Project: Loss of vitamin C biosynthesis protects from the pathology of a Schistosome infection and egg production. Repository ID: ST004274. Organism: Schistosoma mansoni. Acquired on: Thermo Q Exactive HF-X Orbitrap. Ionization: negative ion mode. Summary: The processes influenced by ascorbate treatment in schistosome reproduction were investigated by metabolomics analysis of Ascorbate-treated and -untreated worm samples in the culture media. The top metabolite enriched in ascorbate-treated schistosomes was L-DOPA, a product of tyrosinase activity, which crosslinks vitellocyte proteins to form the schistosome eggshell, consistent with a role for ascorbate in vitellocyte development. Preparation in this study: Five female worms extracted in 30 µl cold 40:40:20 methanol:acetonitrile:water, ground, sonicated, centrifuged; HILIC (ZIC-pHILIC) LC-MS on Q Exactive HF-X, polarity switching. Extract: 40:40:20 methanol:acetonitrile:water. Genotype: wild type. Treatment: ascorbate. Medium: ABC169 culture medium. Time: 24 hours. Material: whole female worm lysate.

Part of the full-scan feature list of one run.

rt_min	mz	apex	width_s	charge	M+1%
1.94	141.017	5.7e6	19	-	-
1.94	205.160	5.2e6	27	-	-
1.94	135.945	4.6e6	13	-	-
1.94	117.056	4.3e6	38	-	-
1.94	325.184	4.0e6	57	-	-
1.94	108.996	3.2e6	16	-	-
1.94	166.054	2.4e6	22	-	-
2.00	114.936	1.8e7	6	-	-
2.02	135.045	5.6e7	19	-	-
2.04	101.061	6.4e6	7	-	-
2.04	311.169	4.1e6	57	1	18
2.04	339.200	3.1e6	57	1	21
2.05	94.981	8.4e6	5	-	-
2.09	114.936	2.4e7	11	-	-
2.09	94.981	9.4e6	14	-	-
2.09	155.002	8.7e6	41	1	3
2.09	135.945	3.6e6	10	-	-
2.09	117.056	3.5e6	13	-	-
2.19	157.123	4.8e6	43	-	-
2.23	116.934	1.4e7	17	-	-
2.23	101.061	6.2e6	11	-	-
2.26	114.936	3.5e7	6	-	-
2.26	87.045	4.4e6	15	-	-
2.32	135.045	2.9e7	5	-	-
2.34	101.061	5.6e6	21	-	-
2.36	114.936	4.8e7	8	-	-
2.36	116.934	2.2e7	8	-	-
2.40	149.905	2.4e6	19	-	-
2.45	114.936	7.5e7	11	-	-
2.47	116.934	3.3e7	6	-	-
2.47	87.045	5.7e6	8	-	-
2.47	127.040	5.2e6	22	-	-
2.47	173.950	4.7e6	13	-	-
2.49	147.947	3.3e6	6	-	-
2.55	165.019	7.0e6	47	-	-
2.55	135.945	2.9e6	17	-	-
2.61	116.934	5.9e7	8	-	-
2.61	173.950	7.5e6	14	-	-
2.61	87.045	6.1e6	7	-	-
2.61	206.960	3.5e6	26	1	6
2.61	298.943	3.2e6	19	1	4
2.62	114.936	2.5e8	13	-	-
2.62	175.948	3.0e6	20	-	-
2.64	203.869	1.5e7	6	1	3
2.68	116.934	1.1e8	7	1	2
2.68	123.902	1.8e7	13	1	1
2.68	129.092	1.0e7	10	1	6
2.68	147.947	7.5e6	14	1	3
2.68	115.940	4.4e6	9	1	4
2.68	130.931	4.2e6	11	-	-
2.68	207.865	3.5e6	7	1	5
2.68	114.913	3.4e6	9	-	-
2.68	212.835	3.4e6	11	-	-
2.68	214.833	3.1e6	13	-	-
2.70	244.029	4.4e6	8	1	10
2.70	114.959	2.5e6	7	-	-
2.74	171.103	8.9e6	7	1	8
2.74	173.118	2.7e6	7	-	-
2.76	171.012	5.7e7	6	1	6
2.76	135.971	5.3e7	7	1	1
2.76	115.076	3.7e7	5	1	4
2.76	192.049	2.4e7	6	1	5
2.76	185.082	1.5e7	5	1	7
2.76	333.092	1.5e7	6	1	21
2.76	129.056	8.9e6	16	1	7
2.76	207.012	8.2e6	5	1	9
2.76	145.087	7.5e6	5	-	-
2.76	289.102	4.8e6	6	1	15
2.76	554.346	4.7e6	6	1	25
2.76	149.061	4.6e6	3	-	-
2.76	582.378	4.4e6	5	1	33
2.76	139.007	3.8e6	5	-	-
2.76	137.024	3.6e6	5	-	-
2.76	180.034	3.5e6	7	-	-
2.76	157.087	2.8e6	7	-	-
2.76	113.061	2.7e6	6	-	-
2.76	195.066	2.6e6	5	-	-
2.76	239.051	2.5e6	3	-	-
2.76	127.076	2.3e6	5	-	-
2.78	135.045	2.3e8	3	1	9
2.78	248.080	3.6e7	7	2	26
2.78	436.283	1.5e7	6	1	21
2.78	101.061	1.3e7	5	-	-
2.78	480.310	1.2e7	6	1	23
2.78	255.088	6.9e6	6	2	24
2.78	885.551	6.0e6	5	1	48
2.78	464.315	5.1e6	6	1	27
2.78	249.078	3.6e6	6	2	20
2.78	462.299	3.3e6	6	1	24
2.78	262.096	3.3e6	6	2	20
2.78	506.325	2.7e6	6	1	28
2.78	241.072	2.6e6	7	2	27
2.79	135.945	3.4e6	7	-	-
2.79	386.146	3.0e6	7	1	21
2.79	452.278	2.4e6	6	1	20
2.81	135.045	2.4e8	10	1	9
2.81	87.045	8.4e6	9	-	-
2.81	99.009	3.4e6	7	-	-
2.87	94.981	1.5e7	11	-	-
2.87	233.104	3.7e6	13	1	14
2.89	87.045	9.4e6	7	-	-
3.00	135.045	1.9e8	5	-	-
3.04	135.074	2.5e6	17	-	-
3.10	94.981	1.5e7	11	-	-
3.12	135.075	2.9e6	6	1	6
3.14	155.002	9.7e6	26	-	-
3.14	101.061	7.6e6	9	-	-
3.14	117.056	6.0e6	41	-	-
3.14	135.945	4.6e6	25	-	-
3.15	135.045	2.2e8	16	1	0
3.19	114.936	4.6e6	9	-	-
3.21	353.049	5.7e7	17	1	20
3.21	87.045	7.6e6	9	-	-
3.23	121.030	7.2e6	5	-	-
3.27	135.945	4.2e6	9	-	-
3.29	111.020	4.2e6	5	-	-
3.31	94.981	1.6e7	10	-	-
3.33	87.045	8.5e6	9	-	-
3.34	599.320	2.9e7	19	1	29
3.38	121.030	1.1e7	11	1	1
3.40	87.045	8.7e6	6	-	-
3.44	155.002	4.4e6	7	-	-
3.46	87.045	8.6e6	5	-	-
3.50	87.045	8.6e6	7	-	-
3.50	119.035	5.2e6	11	-	-
3.54	121.030	8.3e6	5	-	-
3.59	85.030	4.3e6	21	-	-
3.63	121.030	1.1e7	10	1	7
3.63	85.030	4.5e6	7	-	-
3.65	87.045	8.3e6	9	-	-
3.71	87.045	9.0e6	5	1	3
3.71	121.030	7.9e6	5	-	-
3.75	87.045	9.5e6	6	1	3
3.86	85.030	5.5e6	11	1	3
3.88	129.056	6.8e6	16	-	-
3.90	85.030	5.3e6	6	-	-
3.90	87.045	3.6e6	7	-	-
3.92	99.009	6.4e6	41	-	-
3.98	134.047	5.9e6	10	-	-
3.98	101.061	3.2e6	9	-	-
3.98	384.972	2.7e6	113	1	9
4.00	85.030	4.9e6	5	-	-
4.00	131.035	4.4e6	33	1	4
4.01	128.942	8.7e6	9	1	1
4.01	99.009	6.0e6	10	-	-
4.01	128.035	3.6e6	117	1	6
4.03	119.035	7.3e6	5	-	-
4.03	101.061	3.3e6	17	-	-
4.11	128.942	8.9e6	8	-	-
4.11	134.047	7.6e6	8	1	5
4.11	85.030	4.9e6	11	-	-
4.13	119.035	8.0e6	10	-	-
4.15	134.047	7.7e6	14	1	5
4.17	156.991	2.4e6	52	-	-
4.21	255.233	1.3e7	33	-	-
4.21	85.030	4.6e6	3	-	-
4.21	110.976	4.4e6	5	-	-
4.24	119.035	8.3e6	15	-	-
4.26	110.976	9.3e6	3	-	-
4.26	85.030	3.1e6	8	-	-
4.30	156.991	2.3e6	15	-	-
4.34	110.976	1.5e7	8	1	1
4.40	255.233	1.2e7	8	1	18
4.40	87.009	3.1e6	5	-	-
4.45	101.061	2.9e6	17	-	-
4.47	87.009	8.4e6	6	-	-
4.49	101.061	2.8e6	6	-	-
4.51	87.009	1.2e7	5	-	-
4.57	87.009	2.3e7	3	-	-
4.57	141.017	7.4e6	8	-	-
4.59	119.035	8.9e6	16	-	-
4.61	87.009	2.2e7	5	1	0
4.67	87.009	2.8e7	8	1	0
4.67	119.035	9.4e6	8	-	-
4.67	135.031	3.6e6	23	1	4
4.68	87.009	1.9e7	5	1	4
4.74	141.017	1.1e7	6	-	-
4.76	87.009	2.7e7	11	-	-
4.76	255.233	1.3e7	31	-	-
4.78	119.035	1.2e7	9	-	-
4.86	176.093	4.3e6	10	-	-
4.86	237.092	3.3e6	14	-	-
4.86	187.109	2.5e6	6	1	7
4.88	130.087	9.8e6	9	-	-
4.88	87.009	8.4e6	10	-	-
4.88	165.075	2.5e6	6	-	-
4.93	119.035	1.2e7	7	-	-
4.95	141.017	2.0e7	15	1	4
4.95	130.087	1.9e7	3	-	-
4.95	156.991	5.4e6	21	-	-
4.97	164.072	5.6e7	10	1	9
5.01	128.035	2.9e6	15	-	-
5.01	201.026	2.8e6	8	-	-
5.03	119.035	1.1e7	5	-	-
5.05	146.966	6.0e6	7	-	-
5.07	237.092	5.3e6	9	-	-
5.07	89.024	3.0e6	3	-	-
5.07	101.061	2.4e6	15	-	-
5.12	89.024	6.9e6	3	-	-
5.14	89.024	1.1e7	6	-	-
5.14	218.104	7.1e6	7	1	9
5.16	119.035	1.3e7	16	-	-
5.16	201.026	2.9e6	11	-	-
5.18	217.003	2.7e6	34	-	-
5.20	130.087	1.1e8	8	1	5
5.20	89.024	6.2e7	6	-	-
5.20	148.015	3.6e6	12	-	-
5.26	89.024	1.7e8	5	-	-
5.26	131.091	6.3e6	7	-	-
5.28	130.087	1.1e8	7	1	0
5.29	94.981	1.3e7	3	-	-
5.29	89.040	5.1e6	9	-	-
5.29	164.072	4.0e6	12	-	-
5.31	176.093	2.0e7	20	1	7
5.31	201.038	2.9e6	11	-	-
5.35	187.042	1.3e8	15	1	6
5.35	186.046	3.0e7	8	1	4
5.35	267.074	2.5e6	14	-	-
5.37	89.024	8.3e8	5	1	2
5.37	171.027	2.7e6	14	-	-
5.39	94.981	2.7e8	8	-	-
5.39	293.028	2.9e6	20	-	-
5.39	179.056	2.6e6	15	-	-
5.41	94.981	3.3e8	6	-	-
5.41	87.009	3.8e6	23	-	-
5.43	89.024	9.8e8	5	1	3
5.43	94.981	4.1e8	5	-	-
5.43	212.060	3.2e6	11	1	9
5.44	89.024	9.9e8	6	1	3
5.44	186.046	2.4e7	7	1	6
5.46	308.048	1.1e7	9	1	8
5.48	89.024	8.4e8	5	1	2
5.48	94.981	6.9e8	10	1	1
5.48	212.951	8.7e6	10	-	-
5.48	95.980	4.3e6	11	-	-
5.50	89.024	7.4e8	8	1	2
5.50	79.957	5.7e7	5	-	-
5.50	228.925	3.3e6	9	-	-
5.52	94.981	7.8e8	5	1	1
5.52	237.092	5.1e7	5	-	-
5.52	190.969	1.5e7	9	-	-
5.54	136.040	1.3e8	9	1	7
5.54	79.957	4.8e7	3	-	-
5.54	111.947	3.1e6	11	-	-
5.56	94.983	4.0e6	6	-	-
5.56	237.096	3.0e6	9	-	-
5.58	79.957	2.9e7	6	-	-
5.58	333.080	8.1e6	9	1	10
5.58	447.090	3.4e6	9	1	17
5.58	307.112	3.4e6	10	1	16
5.60	128.035	3.3e7	5	-	-
5.60	355.062	4.8e6	9	1	11
5.60	256.236	2.7e6	379	-	-
5.61	237.091	3.7e8	6	-	-
5.61	239.087	1.6e7	6	-	-
5.63	148.044	8.4e6	20	1	6
5.65	116.072	9.1e6	5	-	-
5.65	237.159	5.1e6	12	-	-
5.65	237.084	5.0e6	8	-	-
5.65	89.009	2.5e6	8	-	-
5.65	319.095	2.4e6	9	1	13
5.67	128.035	9.4e7	6	1	5
5.67	189.040	8.7e6	6	-	-
5.67	238.091	4.6e6	8	-	-
5.69	237.091	6.2e8	7	1	9
5.69	89.024	1.7e8	9	-	-
5.71	128.035	7.8e7	5	1	6
5.71	475.190	2.1e7	8	1	14
5.71	238.089	2.9e6	9	1	16
5.73	513.146	2.6e6	14	1	17
5.75	497.172	6.2e6	14	1	17
5.75	105.019	6.0e6	7	1	4
5.75	203.083	4.9e6	19	-	-
5.77	89.024	6.2e7	5	-	-
5.77	189.041	2.6e7	7	1	6
5.77	195.061	4.3e6	8	-	-
5.77	150.889	3.0e6	5	-	-
5.78	128.035	3.5e7	6	-	-
5.78	233.017	9.0e6	3	-	-
5.78	226.996	4.9e6	3	-	-
5.78	215.067	4.5e6	8	1	9
5.80	89.025	5.1e7	5	-	-
5.80	171.066	2.8e6	5	-	-
5.80	135.971	2.5e6	15	-	-
5.82	80.917	3.4e6	7	-	-
5.82	150.890	2.7e6	7	-	-
5.84	89.024	5.3e7	12	-	-
5.84	256.060	5.5e6	9	1	7
5.84	78.919	3.4e6	7	-	-
5.84	259.130	3.0e6	14	1	12
5.86	94.981	2.0e7	14	-	-
5.86	295.050	7.2e6	14	1	8
5.88	135.030	7.2e6	10	1	4
5.92	114.056	1.2e7	6	-	-
5.94	96.970	8.8e6	11	-	-
5.94	92.928	7.2e6	9	-	-
5.94	384.972	3.0e6	37	-	-
5.95	94.925	4.6e6	13	-	-
5.97	89.025	3.5e7	8	-	-
5.97	96.970	8.5e6	11	-	-
5.99	233.017	1.8e7	14	-	-
5.99	226.997	1.0e7	9	1	6
5.99	307.112	8.8e6	9	1	15
5.99	235.014	5.7e6	20	-	-
5.99	151.026	5.7e6	14	1	6
5.99	148.015	3.7e6	24	-	-
5.99	98.967	3.0e6	20	-	-
5.99	215.006	2.9e6	22	-	-
5.99	229.135	2.6e6	9	1	15
5.99	142.999	2.3e6	20	-	-
6.03	114.056	4.6e7	7	-	-
6.05	94.981	1.2e7	15	-	-
6.07	89.025	2.7e7	7	-	-
6.11	89.024	2.5e7	5	-	-
6.13	89.025	2.4e7	3	-	-
6.14	96.970	3.5e6	16	-	-
6.16	89.024	2.3e7	12	-	-
6.18	116.072	3.1e7	7	1	5
6.20	135.971	2.9e6	31	-	-
6.24	116.072	3.4e7	16	1	4
6.24	282.085	2.6e6	11	1	12
6.26	114.056	1.6e8	5	1	0
6.26	115.059	8.7e6	15	1	2
6.26	155.002	5.3e6	12	-	-
6.26	94.981	4.4e6	5	-	-
6.30	116.072	2.5e7	6	-	-
6.33	170.833	4.3e6	12	1	4
6.37	89.024	1.8e7	11	-	-
6.39	497.172	6.0e6	13	1	17
6.43	237.092	8.4e7	16	1	9
6.43	136.040	2.7e6	59	-	-
6.45	128.035	1.6e7	23	-	-
6.54	217.030	4.9e6	19	-	-
6.56	89.025	1.4e7	8	-	-
6.56	119.035	1.3e7	31	-	-
6.58	170.833	1.7e7	32	1	5
6.58	174.829	3.3e6	31	-	-
6.60	89.024	1.5e7	10	-	-
6.60	119.035	1.2e7	6	-	-
6.60	168.836	1.2e7	30	-	-
6.64	141.017	2.1e7	49	-	-
6.64	215.033	1.6e7	21	-	-
6.64	89.024	1.4e7	3	-	-
6.64	156.991	5.2e6	17	1	4
6.64	217.003	4.9e6	11	1	5
6.64	201.026	4.9e6	17	1	5
6.66	114.056	1.6e7	9	-	-
6.68	180.067	2.1e7	10	1	8
6.69	114.056	2.4e7	11	-	-
6.71	233.017	6.0e6	15	-	-
6.71	135.971	3.3e6	22	-	-
6.75	119.035	1.4e7	6	-	-
6.75	89.025	1.3e7	3	-	-
6.75	189.041	6.9e6	8	1	7
6.79	89.024	1.2e7	5	-	-
6.79	217.048	4.7e6	7	-	-
6.89	119.035	1.1e7	7	-	-
6.89	217.048	7.3e6	9	1	6
6.89	181.072	3.6e6	13	1	7
6.90	135.971	2.9e6	28	1	2
6.96	119.035	1.1e7	6	-	-
6.96	89.025	1.0e7	5	-	-
6.96	160.842	2.8e6	5	-	-
6.96	162.839	2.6e6	5	-	-
7.00	119.035	1.2e7	11	-	-
7.02	113.024	2.3e6	6	-	-
7.04	121.029	4.4e6	15	-	-
7.06	89.024	1.1e7	8	-	-
7.09	89.025	1.0e7	5	-	-
7.09	105.019	2.8e6	8	1	4
7.11	119.035	1.3e7	40	-	-
7.11	179.056	6.6e6	13	-	-
7.13	88.040	3.6e6	5	-	-
7.15	89.024	1.0e7	16	-	-
7.17	88.040	1.6e7	5	-	-
7.19	118.051	3.9e6	8	-	-
7.25	88.040	4.8e7	6	1	0
7.25	179.056	4.9e6	5	-	-
7.25	135.030	3.9e6	9	-	-
7.30	88.040	9.4e7	6	-	-
7.32	166.023	3.9e6	15	-	-
7.34	316.117	1.3e7	12	1	9
7.34	114.056	8.7e6	12	-	-
7.34	245.114	2.4e6	14	1	9
7.36	88.040	1.2e8	3	-	-
7.36	242.080	2.0e7	11	1	7
7.36	113.024	4.8e6	9	-	-
7.36	292.072	3.3e6	12	1	10
7.38	88.040	1.3e8	6	1	4
7.38	118.051	1.9e7	10	1	3
7.38	89.024	9.2e6	5	-	-
7.40	215.033	8.5e7	31	1	6
7.40	367.106	1.3e7	12	1	13
7.40	179.056	9.7e6	11	1	7
7.40	366.109	3.2e6	12	-	-
7.42	239.077	4.1e6	16	1	11
7.44	88.040	1.8e8	7	1	2
7.45	89.025	9.1e6	7	-	-
7.47	121.030	2.8e7	11	-	-
7.49	88.040	9.7e7	7	1	4
